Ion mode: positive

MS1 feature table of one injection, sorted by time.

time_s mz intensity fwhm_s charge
433 409.164 2.3e3 3 -
433 341.178 1.6e4 3 1
433 359.150 4.7e3 2 1
433 285.221 2.5e3 2 -
433 261.646 3.2e3 4 -
433 506.292 3.1e3 3 -
433 463.258 2.6e3 6 -
433 486.307 2.5e3 2 -
434 294.315 1.6e4 3 1
434 461.234 1.6e4 3 1
434 445.268 8.5e3 3 1
434 485.301 8.0e3 3 2
434 484.250 7.4e3 3 -
434 253.649 5.8e3 3 -
434 572.261 5.3e3 3 1
434 534.303 5.2e3 3 1
434 312.324 4.9e3 4 1
434 466.832 4.2e3 2 -
434 567.271 4.2e3 4 1
434 448.316 4.1e3 3 -
434 271.616 3.5e3 3 -
434 300.290 3.0e3 3 -
434 867.537 2.5e3 4 1
434 522.248 1.4e4 3 1
434 550.282 8.7e3 3 -
434 502.260 4.5e3 3 -
434 392.290 3.2e3 3 1
434 893.555 3.0e3 5 1
434 463.252 2.5e3 4 -
434 265.166 2.5e3 4 2
434 603.925 2.4e3 3 2
434 294.618 2.4e3 3 -
434 280.095 2.3e3 2 -
435 530.359 1.2e4 3 1
435 273.663 4.3e3 3 2
435 733.402 9.1e3 2 1
435 274.673 8.1e3 3 -
436 445.122 2.5e3 3 -
436 374.303 5.2e3 4 1
436 166.106 2.5e3 6 -
436 501.085 2.3e3 3 -
436 388.392 7.2e3 3 1
436 374.298 4.2e3 5 1
436 282.277 2.7e3 3 -
437 790.546 3.1e3 6 -
437 255.945 3.4e3 4 -
438 456.404 1.1e4 3 1
439 751.412 5.8e3 2 -
439 514.326 1.1e4 3 -
439 482.417 6.8e3 3 1
439 229.142 4.9e3 5 -
439 265.650 3.5e3 3 -
439 255.942 3.1e3 8 -
439 265.646 3.0e3 3 -
439 398.761 2.5e3 23 -
440 437.193 3.8e3 28 -
440 372.267 3.1e3 11 -
440 746.567 3.2e3 8 -
440 98.960 1.5e4 63 -
440 536.407 6.1e3 3 -
440 326.305 4.0e3 5 1
440 534.390 3.5e3 12 1
440 239.962 2.6e3 3 -
441 217.104 7.2e3 7 -
441 125.086 6.0e3 16 -
441 279.229 4.8e3 7 -
441 145.954 2.9e3 30 -
442 311.254 3.2e3 7 -
442 790.553 3.4e3 58 -
442 273.914 3.3e3 10 -
443 340.393 7.6e3 4 -
443 344.261 7.6e3 4 1
443 516.391 2.9e3 4 -
443 184.985 1.1e4 31 -
443 538.342 3.5e3 19 -
443 372.272 3.1e3 22 -
443 201.975 3.0e3 60 -
443 658.509 2.4e3 3 1
444 143.959 7.1e3 17 -
444 399.769 5.8e3 38 -
444 478.327 5.2e3 30 -
444 461.287 2.4e3 5 -
444 751.392 4.1e3 3 -
444 614.482 3.2e3 3 -
445 496.339 7.9e3 3 1
445 305.157 2.7e3 3 -
445 236.073 2.5e3 4 -
445 516.383 3.0e3 8 -
446 538.386 1.3e4 3 1
446 560.370 5.0e3 3 -
446 570.457 3.4e3 3 1
447 536.408 2.4e3 4 -
448 526.429 3.9e3 4 1
448 497.152 2.8e3 3 -
448 218.151 2.4e3 10 -
448 311.236 1.4e4 3 1
448 351.217 9.1e3 3 1
448 182.961 4.8e3 62 -
448 742.534 3.7e3 10 -
448 453.156 3.2e3 3 -
448 798.539 2.5e3 8 -
448 435.180 7.9e3 3 1
448 727.564 6.6e3 9 -
448 741.531 4.3e3 10 -
448 293.225 3.3e3 2 1
449 578.517 2.8e3 22 -
449 480.343 3.7e3 4 -
449 482.399 2.9e3 4 -
449 766.544 2.6e3 21 -
449 584.326 4.0e3 11 -
449 639.283 4.0e3 9 -
449 133.063 3.8e3 110 -
449 305.246 3.7e3 2 -
449 824.550 3.3e3 10 1
449 166.105 3.0e3 9 -
449 746.577 2.4e3 2 -
450 341.303 1.2e4 12 -
450 378.297 5.0e3 5 -
450 679.417 4.4e3 3 1
450 645.299 3.2e3 15 1
450 562.427 2.4e3 3 -
450 111.091 2.3e3 5 -
450 229.139 5.3e3 11 -
450 443.335 2.9e3 2 -
450 119.125 2.8e3 29 -
450 236.070 2.7e3 12 -
450 491.273 2.6e3 3 -
450 624.317 4.5e3 12 -
450 504.344 3.8e3 16 -
450 867.539 2.8e3 11 -
450 280.097 8.1e3 2 -
450 255.946 5.6e3 2 -
450 319.194 4.2e3 2 -
450 132.055 3.4e3 1 -
451 583.322 1.5e4 10 -
451 565.312 7.6e3 11 1
451 744.556 5.1e3 25 1
451 623.314 1.8e4 11 -
451 256.263 1.2e4 4 -
451 546.485 6.3e3 8 1
451 355.283 3.4e3 4 -
451 284.910 2.8e3 52 -
451 305.157 2.5e3 3 -
451 428.335 5.5e3 30 1
452 343.286 1.2e4 27 -
452 359.241 2.9e3 4 -
452 560.409 2.5e3 9 -
452 236.073 2.4e3 3 -
453 237.219 1.1e4 3 1
453 352.176 7.2e3 3 -
453 311.150 5.7e3 2 1
453 354.173 2.7e3 3 -
453 318.224 2.6e3 3 -
453 370.277 3.0e3 7 -
453 334.204 2.8e3 3 -
453 293.176 2.5e3 3 -
453 755.493 1.3e4 2 -
454 377.184 1.8e4 2 2
454 742.775 1.7e4 1 -
454 753.358 1.3e4 2 1
454 804.398 9.6e3 3 1
454 378.183 8.0e3 2 2
454 360.209 7.4e3 2 2
454 529.255 6.6e3 3 1
454 585.321 3.6e3 3 1
454 781.392 3.2e3 2 1
454 721.557 2.8e3 3 -
454 473.415 1.7e4 2 -
454 159.076 1.4e4 3 1
454 325.138 8.3e3 2 -
454 490.218 2.9e3 3 -
455 740.485 4.6e3 4 -
455 259.170 1.7e4 3 1
455 757.375 4.3e3 3 1
455 712.451 2.6e3 2 -
455 718.542 2.5e3 12 -
455 592.471 2.4e3 12 -
455 411.181 1.2e4 5 1
455 207.137 7.4e3 3 -
455 717.679 7.2e3 2 -
455 365.162 6.5e3 3 -
455 666.479 6.1e3 43 -
455 813.683 4.6e3 38 1
455 358.165 4.6e3 3 -
455 577.519 4.4e3 53 -
455 245.227 4.2e3 3 -
455 729.587 4.0e3 41 -
455 128.061 3.9e3 3 -
455 249.185 3.6e3 3 -
455 203.179 3.4e3 3 -
455 177.163 3.3e3 2 -
455 135.117 2.8e3 4 -
455 575.503 2.8e3 54 -
455 209.153 2.7e3 3 -
455 599.504 2.5e3 56 1
455 395.205 2.4e3 4 -
455 346.273 2.3e3 2 -
455 171.117 2.3e3 2 -
456 669.416 1.9e4 4 1
456 235.169 1.5e4 3 -
456 687.388 1.3e4 3 1
456 812.609 9.2e3 30 -
456 603.532 7.9e3 25 -
456 802.534 7.9e3 3 -
456 627.533 7.7e3 58 1
456 876.565 6.6e3 3 -
456 766.566 6.2e3 2 -
456 794.574 5.9e3 31 1
456 703.844 5.7e3 2 -
456 605.550 5.6e3 57 -
456 359.166 4.8e3 2 -
456 417.198 4.8e3 4 -
456 675.432 4.0e3 3 1
456 782.851 3.9e3 2 -
456 835.598 3.9e3 5 -
456 429.155 3.8e3 5 -
456 793.547 3.6e3 3 -
456 223.167 3.4e3 2 -
456 131.085 3.2e3 3 -
456 428.172 3.0e3 5 -
456 222.156 2.9e3 3 -
456 115.053 2.9e3 3 -
456 764.533 2.9e3 12 -
456 191.179 2.7e3 3 -
456 792.567 2.7e3 4 -
456 653.443 2.5e3 3 1
456 189.125 2.3e3 2 -
456 271.279 6.1e3 4 -
456 746.569 4.3e3 7 -
456 728.519 2.3e3 5 -
456 386.254 2.5e3 3 1
457 480.342 1.1e4 3 1
457 484.434 3.0e3 2 -
457 510.450 5.6e3 2 1
457 313.273 1.2e4 3 1
457 343.787 5.9e3 42 -
457 425.285 8.3e3 4 1
457 502.331 3.2e3 6 -
458 506.492 4.3e3 10 1
458 484.469 3.1e3 3 -
459 633.517 3.4e3 4 1
459 655.500 2.6e3 3 1
459 217.104 6.3e3 9 -
459 142.985 3.7e3 6 -
459 174.128 3.3e3 3 -
459 400.764 2.4e3 53 2
460 369.209 9.1e3 2 1
460 229.139 5.3e3 8 -
460 437.195 5.3e3 24 1
460 166.102 3.0e3 4 -
460 604.536 2.9e3 53 -
460 516.383 2.6e3 8 -
460 387.182 1.1e4 4 1
460 376.318 8.5e3 4 1
460 506.359 4.6e3 3 1
460 375.227 6.4e3 3 -
461 343.286 1.2e4 16 -
461 740.521 2.8e3 4 -
461 259.242 2.6e3 3 -
461 764.536 3.2e3 3 -
461 303.217 2.5e3 3 -
461 601.519 2.4e3 63 -
462 319.195 1.9e4 3 1
462 281.247 1.0e4 2 -
462 494.317 6.5e3 37 -
462 538.342 5.6e3 28 1
462 344.241 5.3e3 3 1
462 360.221 5.2e3 3 -
462 793.546 4.2e3 4 -
462 341.159 3.9e3 3 -
462 393.197 3.3e3 3 -
462 362.245 3.1e3 3 -
462 728.522 2.9e3 2 -
462 707.377 2.9e3 3 -
462 335.163 2.8e3 3 -
462 325.211 1.0e4 3 1
462 802.532 6.9e3 5 -
462 639.391 4.1e3 3 1
462 835.598 3.6e3 3 -
462 846.526 3.4e3 3 1
462 877.572 3.2e3 3 -
462 792.568 2.7e3 8 -
462 816.572 2.4e3 2 -
462 700.487 2.7e3 4 1
462 791.553 2.5e3 6 -
462 794.585 5.0e3 5 -
462 229.142 5.0e3 3 -
462 236.073 3.0e3 6 -
462 678.504 2.6e3 19 -
463 547.486 3.3e3 13 1
463 282.277 6.0e3 3 -
464 445.333 4.0e3 29 -
464 506.490 3.6e3 11 -
464 308.296 2.9e3 3 -
464 546.486 1.0e4 11 -
464 603.534 6.7e3 24 -
464 383.278 4.0e3 64 -
464 722.509 2.9e3 32 -
464 313.272 1.8e4 3 1
464 716.544 3.4e3 3 -
464 415.235 2.9e3 3 -
465 835.658 3.0e3 3 -
465 672.523 3.7e3 3 1
466 791.542 2.7e3 10 -
467 258.130 2.8e3 14 -
467 628.502 4.9e3 2 -
467 361.234 1.2e4 46 -
467 478.328 3.0e3 20 -
468 510.355 1.1e4 3 1
468 863.508 3.5e3 29 -
468 210.127 6.8e3 3 1
468 281.212 2.6e3 3 -
468 584.472 5.8e3 3 1
468 104.107 4.6e3 15 -
469 552.401 1.4e4 3 1
469 574.384 7.9e3 3 1
469 802.519 3.6e3 27 -
469 337.104 2.9e3 31 -
469 69.994 2.9e3 31 -
469 369.208 2.7e3 2 -
469 331.262 1.3e4 2 1
469 375.226 1.0e4 3 1
469 387.182 5.5e3 2 1
469 236.073 3.9e3 3 -
469 230.141 2.4e3 8 -
469 894.561 2.7e3 25 1
469 721.405 2.5e3 2 -
470 540.447 6.6e3 3 1
470 362.237 3.0e3 8 -
470 91.008 2.7e3 20 -
470 795.512 2.4e3 18 -
470 177.113 2.4e3 84 -
470 545.402 2.4e3 3 -
470 536.370 1.7e4 3 -
470 558.352 7.4e3 3 -
470 339.288 4.4e3 5 -
470 559.374 2.4e3 4 -
471 460.270 2.5e3 24 -
471 790.544 1.0e4 26 1
471 496.419 5.3e3 3 1
471 822.530 2.5e3 32 -
471 91.505 1.2e4 31 -
471 578.416 9.1e3 4 1
471 351.228 5.9e3 3 -
471 769.559 4.8e3 38 -
471 600.399 4.4e3 3 1
471 400.304 4.1e3 94 -
471 345.208 4.0e3 3 -
471 501.377 3.8e3 3 -
471 289.250 2.8e3 3 -
472 835.665 3.9e3 16 -
472 728.566 2.9e3 9 -
472 457.349 5.6e3 3 1
472 452.396 2.4e3 4 -
473 99.513 1.0e4 30 -
473 820.523 8.0e3 26 -
473 355.070 6.3e3 3 1
473 100.510 4.4e3 30 -
473 167.986 3.6e3 76 -
473 745.481 2.7e3 31 -
473 391.341 2.6e3 3 -
473 865.516 2.5e3 35 -
473 575.104 2.5e3 3 1
473 372.101 2.5e3 2 -
473 795.509 2.4e3 20 -
473 890.528 3.2e3 25 -
473 515.358 2.9e3 79 -
473 165.990 8.8e3 26 -
473 824.553 6.4e3 34 -
473 438.507 3.4e3 2 -
473 484.470 5.2e3 4 1
473 764.528 2.7e3 14 -
474 893.558 6.3e3 34 -
474 821.525 3.2e3 22 -
474 473.263 2.5e3 6 -
474 622.443 2.4e3 42 -
475 741.532 9.6e3 37 -
475 230.141 2.5e3 6 -
475 229.142 7.3e3 4 -
475 258.130 2.4e3 5 -
476 742.535 6.8e3 37 -
476 100.957 5.5e3 31 -
476 516.389 4.2e3 14 -
476 362.238 2.6e3 9 -
476 143.959 9.0e3 30 -
476 489.361 8.0e3 81 -
476 889.526 6.6e3 24 -
476 565.364 1.3e4 3 1
476 472.366 6.2e3 8 -
477 229.139 6.5e3 8 -
477 111.020 5.1e3 30 -
477 797.518 3.0e3 36 -
477 184.986 1.8e4 31 -
477 328.319 2.4e3 3 -
477 880.580 2.3e3 32 -
478 560.413 3.3e3 18 -
478 384.310 2.9e3 8 -
478 844.522 4.5e3 18 1
478 428.335 7.3e3 22 1
478 472.361 6.4e3 22 -
